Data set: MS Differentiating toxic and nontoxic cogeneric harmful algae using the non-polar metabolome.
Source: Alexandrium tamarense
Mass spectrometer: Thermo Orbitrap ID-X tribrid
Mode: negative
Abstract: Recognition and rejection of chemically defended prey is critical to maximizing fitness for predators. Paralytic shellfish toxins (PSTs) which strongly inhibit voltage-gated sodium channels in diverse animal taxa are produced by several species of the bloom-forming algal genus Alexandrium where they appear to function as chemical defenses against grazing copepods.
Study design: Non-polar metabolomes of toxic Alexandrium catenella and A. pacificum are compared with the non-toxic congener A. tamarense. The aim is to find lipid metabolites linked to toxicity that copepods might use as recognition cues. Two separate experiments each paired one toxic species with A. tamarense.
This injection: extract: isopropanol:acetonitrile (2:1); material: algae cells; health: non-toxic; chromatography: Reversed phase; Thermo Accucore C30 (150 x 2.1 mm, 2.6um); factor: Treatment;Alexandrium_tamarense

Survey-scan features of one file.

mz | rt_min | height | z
1771.112 | 3.03 | 1.7e5 | 1
201.802 | 3.03 | 1.4e5 | -
741.495 | 3.03 | 1.2e5 | 1
168.836 | 3.03 | 8.3e4 | -
160.842 | 3.03 | 8.0e4 | -
517.267 | 3.04 | 1.8e5 | -
1051.256 | 3.04 | 1.4e5 | -
702.443 | 3.04 | 1.3e5 | -
1870.134 | 3.04 | 1.1e5 | 1
231.932 | 3.04 | 1.0e5 | -
1769.101 | 3.04 | 9.1e4 | 1
1005.502 | 3.05 | 1.9e5 | 1
405.017 | 3.05 | 1.2e5 | -
1062.926 | 3.05 | 1.2e5 | -
735.469 | 3.05 | 1.1e5 | -
1044.603 | 3.06 | 1.3e5 | 1
1312.910 | 3.06 | 8.5e4 | -
619.019 | 3.06 | 8.3e4 | -
846.573 | 3.06 | 4.8e5 | 1
897.570 | 3.06 | 1.3e5 | -
781.478 | 3.07 | 3.2e5 | 1
883.483 | 3.07 | 2.9e5 | 1
505.333 | 3.07 | 1.8e5 | 1
785.485 | 3.07 | 1.5e5 | -
931.689 | 3.07 | 1.5e5 | 1
958.567 | 3.07 | 1.3e5 | 1
842.564 | 3.07 | 1.3e5 | -
621.391 | 3.07 | 8.3e4 | -
401.005 | 3.07 | 8.2e4 | -
764.436 | 3.08 | 2.5e5 | 1
832.513 | 3.08 | 1.6e5 | 1
293.176 | 3.08 | 1.6e5 | -
695.428 | 3.08 | 1.5e5 | 1
814.530 | 3.08 | 1.4e5 | 1
805.467 | 3.08 | 1.3e5 | -
741.433 | 3.08 | 1.3e5 | 1
226.995 | 3.08 | 1.2e5 | -
951.550 | 3.08 | 1.2e5 | 1
727.454 | 3.08 | 1.2e5 | -
213.015 | 3.08 | 1.0e5 | -
881.575 | 3.08 | 1.0e5 | -
929.473 | 3.08 | 9.9e4 | -
771.444 | 3.08 | 9.5e4 | -
1687.094 | 3.09 | 1.5e5 | -
159.975 | 3.09 | 1.5e5 | -
792.473 | 3.09 | 1.4e5 | 1
725.439 | 3.09 | 1.3e5 | 1
619.436 | 3.09 | 1.3e5 | -
663.401 | 3.09 | 1.1e5 | -
804.481 | 3.09 | 1.1e5 | -
1612.008 | 3.09 | 1.1e5 | -
1689.099 | 3.09 | 9.9e4 | -
792.500 | 3.09 | 9.8e4 | -
451.039 | 3.09 | 8.6e4 | -
633.035 | 3.09 | 8.5e4 | -
212.911 | 3.09 | 8.2e4 | -
859.546 | 3.09 | 8.2e4 | -
678.495 | 3.10 | 5.2e5 | 1
669.404 | 3.10 | 3.1e5 | 1
283.265 | 3.10 | 2.5e5 | -
502.355 | 3.10 | 1.7e5 | -
855.595 | 3.10 | 1.6e5 | 1
1016.551 | 3.10 | 1.5e5 | 1
1009.591 | 3.10 | 1.4e5 | 1
965.528 | 3.10 | 1.3e5 | 1
663.448 | 3.10 | 1.2e5 | -
848.505 | 3.10 | 1.2e5 | -
639.401 | 3.10 | 1.2e5 | -
772.455 | 3.10 | 1.1e5 | 1
368.999 | 3.10 | 1.1e5 | -
242.987 | 3.10 | 9.8e4 | -
979.544 | 3.10 | 9.6e4 | -
937.535 | 3.10 | 9.6e4 | -
753.471 | 3.10 | 8.3e4 | -
858.501 | 3.11 | 5.1e5 | 1
760.454 | 3.11 | 3.7e5 | 1
896.517 | 3.11 | 2.2e5 | 1
750.514 | 3.11 | 1.2e5 | -
455.014 | 3.11 | 1.1e5 | -
830.498 | 3.11 | 9.9e4 | 1
194.989 | 3.11 | 8.1e4 | -
1673.098 | 3.12 | 4.5e5 | 1
969.524 | 3.12 | 2.1e5 | 1
897.642 | 3.12 | 2.1e5 | 1
987.534 | 3.12 | 1.4e5 | 1
795.506 | 3.12 | 1.3e5 | 1
987.550 | 3.12 | 1.2e5 | 1
674.429 | 3.12 | 1.0e5 | -
230.986 | 3.12 | 1.0e5 | -
953.494 | 3.12 | 9.6e4 | -
1706.013 | 3.12 | 8.9e4 | 1
834.607 | 3.12 | 8.9e4 | -
551.033 | 3.12 | 8.0e4 | -
1253.773 | 3.13 | 2.2e5 | 1
744.460 | 3.13 | 1.8e5 | -
685.443 | 3.13 | 1.3e5 | -
1593.020 | 3.13 | 1.2e5 | -
776.486 | 3.13 | 1.1e5 | -
941.505 | 3.13 | 1.1e5 | -
832.476 | 3.13 | 1.1e5 | -
471.400 | 3.13 | 1.0e5 | -
547.022 | 3.13 | 1.0e5 | -
337.029 | 3.13 | 1.0e5 | -
944.572 | 3.13 | 1.0e5 | -
336.993 | 3.13 | 8.6e4 | -
917.545 | 3.13 | 8.4e4 | -
408.991 | 3.13 | 8.1e4 | -
1000.556 | 3.14 | 3.0e5 | 1
1663.093 | 3.14 | 1.8e5 | 1
700.492 | 3.14 | 1.2e5 | -
977.486 | 3.14 | 1.1e5 | -
829.511 | 3.14 | 8.3e4 | -
768.527 | 3.15 | 4.5e5 | 1
763.389 | 3.15 | 3.1e5 | 1
192.989 | 3.15 | 1.2e5 | -
598.432 | 3.15 | 9.8e4 | -
1559.980 | 3.16 | 4.8e5 | 1
789.495 | 3.16 | 4.7e5 | 1
615.463 | 3.16 | 3.6e5 | 1
741.471 | 3.16 | 2.2e5 | -
1055.595 | 3.16 | 2.1e5 | 1
673.468 | 3.16 | 1.8e5 | 1
696.542 | 3.16 | 1.6e5 | 1
639.382 | 3.16 | 1.3e5 | 1
605.397 | 3.16 | 1.2e5 | -
920.647 | 3.16 | 8.1e4 | -
769.464 | 3.17 | 4.5e5 | 1
879.503 | 3.17 | 3.7e5 | 1
409.311 | 3.17 | 3.2e5 | 1
680.511 | 3.17 | 2.1e5 | 1
1131.667 | 3.17 | 1.9e5 | 1
985.518 | 3.17 | 1.7e5 | 1
1253.824 | 3.17 | 1.1e5 | 1
703.456 | 3.17 | 9.8e4 | -
950.529 | 3.18 | 4.1e5 | 1
619.436 | 3.18 | 2.9e5 | 1
692.421 | 3.18 | 2.6e5 | -
1527.943 | 3.18 | 2.4e5 | 1
741.495 | 3.18 | 1.5e5 | -
1083.550 | 3.18 | 1.5e5 | -
728.459 | 3.18 | 1.3e5 | -
1030.567 | 3.18 | 1.2e5 | 1
593.514 | 3.18 | 8.8e4 | -
914.579 | 3.18 | 8.7e4 | 1
1614.025 | 3.18 | 8.6e4 | -
686.477 | 3.18 | 8.5e4 | -
887.532 | 3.18 | 4.8e5 | 1
1535.981 | 3.18 | 4.4e5 | 1
911.586 | 3.18 | 2.3e5 | 1
665.463 | 3.18 | 1.5e5 | 1
711.505 | 3.18 | 1.4e5 | 1
231.932 | 3.18 | 1.4e5 | -
1082.547 | 3.18 | 1.3e5 | -
885.537 | 3.18 | 1.2e5 | -
839.564 | 3.19 | 5.3e5 | 1
666.495 | 3.19 | 4.5e5 | 1
807.483 | 3.19 | 4.3e5 | 1
1143.633 | 3.19 | 3.5e5 | 1
931.488 | 3.19 | 2.1e5 | -
1590.024 | 3.19 | 1.3e5 | 1
790.487 | 3.19 | 8.6e4 | -
766.483 | 3.20 | 4.5e5 | 1
1635.064 | 3.20 | 3.3e5 | 1
877.216 | 3.20 | 2.2e5 | 1
858.574 | 3.20 | 1.3e5 | -
976.536 | 3.20 | 1.3e5 | -
485.433 | 3.21 | 1.0e5 | -
869.612 | 3.21 | 8.5e4 | -
1065.271 | 3.22 | 1.1e5 | -
685.443 | 3.22 | 9.3e4 | -
788.486 | 3.23 | 2.7e5 | -
832.512 | 3.23 | 1.2e5 | -
857.567 | 3.24 | 1.5e5 | 1
856.556 | 3.24 | 8.7e4 | -
1709.115 | 3.24 | 8.4e4 | 1
565.520 | 3.26 | 1.0e5 | -
818.496 | 3.27 | 3.4e5 | 1
756.523 | 3.27 | 8.7e4 | -
756.542 | 3.29 | 2.8e5 | 1
757.534 | 3.29 | 1.5e5 | 1
609.427 | 3.29 | 9.0e4 | -
809.963 | 3.29 | 8.7e4 | -
716.532 | 3.30 | 4.6e5 | -
791.488 | 3.30 | 2.1e5 | 1
1639.093 | 3.30 | 1.8e5 | 1
173.436 | 3.30 | 1.3e5 | -
756.532 | 3.30 | 1.0e5 | -
823.245 | 3.30 | 9.0e4 | -
790.548 | 3.30 | 1.2e5 | -
650.500 | 3.30 | 1.1e5 | 1
757.525 | 3.30 | 8.4e4 | 1
1422.993 | 3.31 | 2.8e5 | 1
779.487 | 3.31 | 1.2e5 | 1
830.495 | 3.31 | 8.7e4 | -
717.535 | 3.32 | 1.9e5 | -
718.511 | 3.33 | 3.6e5 | 1
789.483 | 3.33 | 3.2e5 | 1
549.433 | 3.33 | 2.5e5 | 1
1656.119 | 3.33 | 1.2e5 | 1
930.542 | 3.33 | 1.0e5 | 1
760.559 | 3.33 | 1.0e5 | -
651.427 | 3.33 | 9.7e4 | -
736.503 | 3.33 | 9.2e4 | -
694.437 | 3.33 | 8.4e4 | -
695.434 | 3.34 | 2.5e5 | 1
1540.065 | 3.34 | 1.2e5 | -
1031.570 | 3.34 | 9.6e4 | -
860.590 | 3.34 | 9.3e4 | -
1587.064 | 3.34 | 8.8e4 | 1
505.011 | 3.34 | 8.6e4 | -
735.499 | 3.34 | 8.4e4 | -
646.490 | 3.35 | 5.3e5 | 1
748.498 | 3.35 | 1.4e5 | -
952.539 | 3.35 | 1.0e5 | -
368.999 | 3.35 | 8.7e4 | -
451.039 | 3.35 | 8.3e4 | -
537.018 | 3.35 | 8.3e4 | -
955.564 | 3.36 | 3.7e5 | 1
985.519 | 3.36 | 2.4e5 | 1
625.422 | 3.36 | 2.3e5 | -
391.001 | 3.36 | 1.4e5 | -
323.013 | 3.36 | 1.1e5 | -
835.483 | 3.36 | 1.0e5 | -
451.002 | 3.36 | 8.4e4 | -
194.989 | 3.36 | 8.3e4 | -
667.479 | 3.37 | 4.3e5 | 1
1559.066 | 3.37 | 2.4e5 | 1
670.482 | 3.37 | 1.7e5 | 1
192.989 | 3.37 | 1.1e5 | -
999.534 | 3.37 | 1.1e5 | 1
890.600 | 3.37 | 1.0e5 | 1
465.018 | 3.37 | 8.8e4 | -
880.595 | 3.37 | 8.0e4 | 1
515.426 | 3.38 | 1.3e5 | -
755.487 | 3.38 | 1.2e5 | -
1095.633 | 3.39 | 4.0e5 | 1
981.580 | 3.39 | 3.6e5 | 1
1001.514 | 3.39 | 2.6e5 | 1
569.421 | 3.39 | 1.8e5 | 1
887.426 | 3.39 | 1.8e5 | 1
823.477 | 3.39 | 1.4e5 | 1
1060.523 | 3.39 | 1.2e5 | -
818.514 | 3.39 | 1.1e5 | -
1019.614 | 3.39 | 1.0e5 | 1
1597.991 | 3.40 | 1.0e5 | 1
901.494 | 3.40 | 9.7e4 | 1
835.498 | 3.40 | 8.2e4 | -
651.484 | 3.41 | 3.3e5 | 1
800.485 | 3.41 | 2.6e5 | 1
993.664 | 3.41 | 1.9e5 | 1
923.476 | 3.41 | 1.4e5 | 1
846.538 | 3.41 | 1.2e5 | -
689.463 | 3.41 | 1.1e5 | -
1016.551 | 3.41 | 1.1e5 | -
579.416 | 3.41 | 1.0e5 | -
805.559 | 3.41 | 1.0e5 | -
639.438 | 3.41 | 9.3e4 | -
1059.519 | 3.41 | 9.3e4 | -
445.032 | 3.41 | 8.7e4 | -
332.998 | 3.41 | 8.5e4 | -
458.397 | 3.42 | 4.0e5 | 1
971.554 | 3.42 | 3.5e5 | 1
509.395 | 3.42 | 3.0e5 | 1
159.975 | 3.42 | 2.9e5 | -
949.534 | 3.42 | 2.4e5 | 1
863.564 | 3.42 | 2.4e5 | 1
773.500 | 3.42 | 1.2e5 | 1
291.008 | 3.42 | 1.2e5 | -
156.981 | 3.42 | 1.1e5 | -
1010.854 | 3.42 | 9.7e4 | 1
273.017 | 3.42 | 9.2e4 | -
793.511 | 3.42 | 2.2e5 | 1
792.563 | 3.42 | 2.2e5 | 1
299.099 | 3.42 | 1.9e5 | -
861.585 | 3.42 | 1.8e5 | 1
1006.578 | 3.42 | 1.7e5 | 1
533.389 | 3.42 | 1.6e5 | -
975.533 | 3.42 | 1.1e5 | -
487.020 | 3.42 | 1.1e5 | -
811.465 | 3.42 | 1.1e5 | 1
845.533 | 3.42 | 1.1e5 | -
1351.690 | 3.42 | 1.0e5 | -
507.479 | 3.43 | 2.8e5 | 1
602.446 | 3.43 | 2.1e5 | 1
888.570 | 3.43 | 2.1e5 | 1
654.487 | 3.43 | 1.8e5 | 1
259.002 | 3.43 | 1.4e5 | -
680.430 | 3.43 | 1.2e5 | -
877.580 | 3.43 | 1.0e5 | -
672.488 | 3.43 | 9.8e4 | -
1237.692 | 3.43 | 9.4e4 | -
197.808 | 3.44 | 5.0e5 | -
195.811 | 3.44 | 4.4e5 | -
868.594 | 3.44 | 4.2e5 | 1
792.527 | 3.44 | 3.5e5 | 1
822.537 | 3.44 | 1.1e5 | -
804.563 | 3.44 | 1.0e5 | -
683.420 | 3.44 | 9.1e4 | -
300.992 | 3.44 | 9.0e4 | -
869.542 | 3.45 | 1.4e5 | -
1553.990 | 3.46 | 1.9e5 | 1
1580.006 | 3.46 | 1.5e5 | -
1015.529 | 3.47 | 3.0e5 | 1
1002.553 | 3.47 | 1.2e5 | -
1615.030 | 3.47 | 9.4e4 | -
1553.955 | 3.48 | 2.7e5 | 1
851.564 | 3.48 | 2.1e5 | -
713.485 | 3.48 | 1.9e5 | -
1632.005 | 3.48 | 1.7e5 | 1
777.251 | 3.48 | 1.5e5 | -
810.493 | 3.48 | 1.1e5 | -
764.471 | 3.48 | 1.0e5 | -
600.466 | 3.48 | 9.3e4 | -
1851.117 | 3.48 | 8.5e4 | -
865.408 | 3.49 | 3.8e5 | 1
807.538 | 3.49 | 1.7e5 | -
753.980 | 3.49 | 1.5e5 | -
191.498 | 3.49 | 1.4e5 | -
760.481 | 3.49 | 1.2e5 | -
1600.044 | 3.49 | 1.1e5 | 1
772.559 | 3.49 | 1.1e5 | -
1001.550 | 3.49 | 1.1e5 | -
1537.047 | 3.49 | 1.1e5 | 1
863.451 | 3.49 | 8.5e4 | -
771.546 | 3.50 | 3.3e5 | -
759.490 | 3.50 | 2.8e5 | -
793.475 | 3.50 | 2.1e5 | 1
1582.015 | 3.50 | 1.1e5 | -
808.495 | 3.50 | 8.0e4 | -
640.461 | 3.50 | 8.0e4 | -
173.435 | 3.51 | 2.6e5 | -
809.490 | 3.51 | 2.5e5 | -
763.466 | 3.51 | 1.9e5 | -
225.008 | 3.51 | 1.5e5 | -
867.541 | 3.51 | 1.0e5 | -
730.475 | 3.52 | 2.3e5 | -
1633.075 | 3.52 | 2.0e5 | 1
705.471 | 3.52 | 1.5e5 | 1
812.484 | 3.52 | 1.4e5 | -
805.503 | 3.52 | 1.2e5 | -
170.833 | 3.52 | 9.2e4 | -
724.573 | 3.52 | 8.5e4 | -
717.495 | 3.53 | 5.2e5 | 1
999.498 | 3.53 | 4.8e5 | 1
1027.565 | 3.53 | 1.9e5 | -
231.932 | 3.53 | 1.7e5 | -
1237.778 | 3.53 | 1.5e5 | 1
1555.962 | 3.53 | 1.3e5 | -
770.497 | 3.53 | 1.3e5 | -
1064.536 | 3.53 | 1.2e5 | 1
1632.071 | 3.53 | 1.1e5 | -
763.501 | 3.53 | 8.7e4 | -
1366.976 | 3.54 | 3.7e5 | 1
1557.989 | 3.54 | 1.7e5 | 1
877.580 | 3.54 | 1.7e5 | 1
1551.065 | 3.54 | 1.4e5 | 1
743.511 | 3.54 | 1.3e5 | -
391.001 | 3.54 | 1.2e5 | -
949.533 | 3.54 | 1.0e5 | -
549.433 | 3.54 | 1.0e5 | -
1466.973 | 3.54 | 9.7e4 | -
957.580 | 3.54 | 4.7e5 | 1
794.507 | 3.54 | 4.3e5 | 1
849.585 | 3.54 | 3.0e5 | -
1842.132 | 3.54 | 8.8e4 | -
1625.101 | 3.55 | 4.5e5 | 1
467.422 | 3.55 | 1.8e5 | -
739.500 | 3.55 | 1.3e5 | 1
933.539 | 3.56 | 3.0e5 | 1
639.438 | 3.56 | 2.3e5 | -
666.495 | 3.56 | 2.2e5 | -
1495.059 | 3.56 | 1.5e5 | -
794.543 | 3.56 | 9.6e4 | -
1497.067 | 3.56 | 9.1e4 | -
972.604 | 3.57 | 3.4e5 | 1
625.422 | 3.57 | 1.1e5 | -
1634.192 | 3.58 | 3.1e5 | 1
894.587 | 3.58 | 2.5e5 | 1
842.561 | 3.58 | 2.4e5 | 1
1764.235 | 3.58 | 2.0e5 | 1
933.580 | 3.58 | 1.4e5 | -
764.545 | 3.58 | 1.2e5 | -
951.235 | 3.59 | 3.2e5 | 1
934.583 | 3.59 | 1.3e5 | -
1504.151 | 3.59 | 9.8e4 | 1
811.464 | 3.60 | 5.2e5 | -
975.533 | 3.60 | 5.0e5 | -
916.594 | 3.60 | 4.9e5 | 1
805.559 | 3.60 | 4.4e5 | 1
743.487 | 3.60 | 2.9e5 | 1
731.487 | 3.61 | 3.7e5 | 1
1629.129 | 3.61 | 1.6e5 | 1
1741.138 | 3.61 | 1.1e5 | 1
1611.095 | 3.61 | 8.3e4 | 1
653.442 | 3.61 | 8.1e4 | -
697.449 | 3.62 | 2.0e5 | 1
667.498 | 3.62 | 1.3e5 | -
1499.088 | 3.62 | 1.2e5 | 1
949.507 | 3.63 | 2.3e5 | 1
501.036 | 3.63 | 8.0e4 | -
